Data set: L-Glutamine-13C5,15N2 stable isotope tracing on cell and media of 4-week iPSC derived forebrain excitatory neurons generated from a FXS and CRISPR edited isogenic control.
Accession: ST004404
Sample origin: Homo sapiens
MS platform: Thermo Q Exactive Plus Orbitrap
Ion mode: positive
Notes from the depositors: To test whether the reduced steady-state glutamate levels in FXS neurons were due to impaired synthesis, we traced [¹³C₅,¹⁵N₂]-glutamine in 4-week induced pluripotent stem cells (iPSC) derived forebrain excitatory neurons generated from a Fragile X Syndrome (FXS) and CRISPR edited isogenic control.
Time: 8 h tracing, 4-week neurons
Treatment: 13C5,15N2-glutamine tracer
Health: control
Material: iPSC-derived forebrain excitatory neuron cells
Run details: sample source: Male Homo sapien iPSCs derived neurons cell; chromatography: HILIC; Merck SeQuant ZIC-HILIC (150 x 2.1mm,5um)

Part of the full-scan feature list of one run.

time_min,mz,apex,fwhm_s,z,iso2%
8.54,187.144,4.5e4,11,-,-
8.56,98.097,4.8e5,280,-,-
8.56,249.144,3.6e5,11,-,-
8.56,455.186,2.1e5,22,-,-
8.56,367.164,2.1e5,11,-,-
8.56,111.069,1.7e5,11,-,-
8.56,231.134,1.4e5,14,-,-
8.56,274.088,1.3e5,10,-,-
8.56,82.053,1.3e5,13,-,-
8.56,244.078,1.3e5,13,-,-
8.56,377.185,1.1e5,23,-,-
8.56,107.047,1.1e5,10,-,-
8.56,271.126,9.6e4,16,-,-
8.56,338.105,8.7e4,7,-,-
8.56,170.081,7.8e4,24,-,-
8.56,197.041,6.7e4,7,-,-
8.56,277.062,6.6e4,27,-,-
8.56,100.040,6.6e4,22,-,-
8.56,137.107,6.4e4,52,-,-
8.58,153.077,7.2e5,11,-,-
8.58,76.040,6.7e5,11,-,-
8.58,266.123,4.9e5,11,-,-
8.58,88.040,4.4e5,11,-,-
8.58,277.038,3.4e5,14,-,-
8.58,233.062,3.2e5,13,-,-
8.58,255.044,3.0e5,13,-,-
8.58,148.060,2.0e5,11,-,-
8.58,140.043,2.0e5,9,-,-
8.58,203.052,1.7e5,14,-,-
8.58,210.072,1.6e5,17,-,-
8.58,213.124,1.5e5,17,-,-
8.58,88.058,1.4e5,11,-,-
8.58,212.005,1.4e5,11,-,-
8.58,214.067,1.3e5,10,-,-
8.58,175.108,1.2e5,17,-,-
8.58,290.066,1.1e5,10,-,-
8.58,600.283,1.1e5,26,-,-
8.58,184.027,1.0e5,7,-,-
8.58,248.113,9.5e4,10,-,-
8.58,404.063,7.5e4,10,-,-
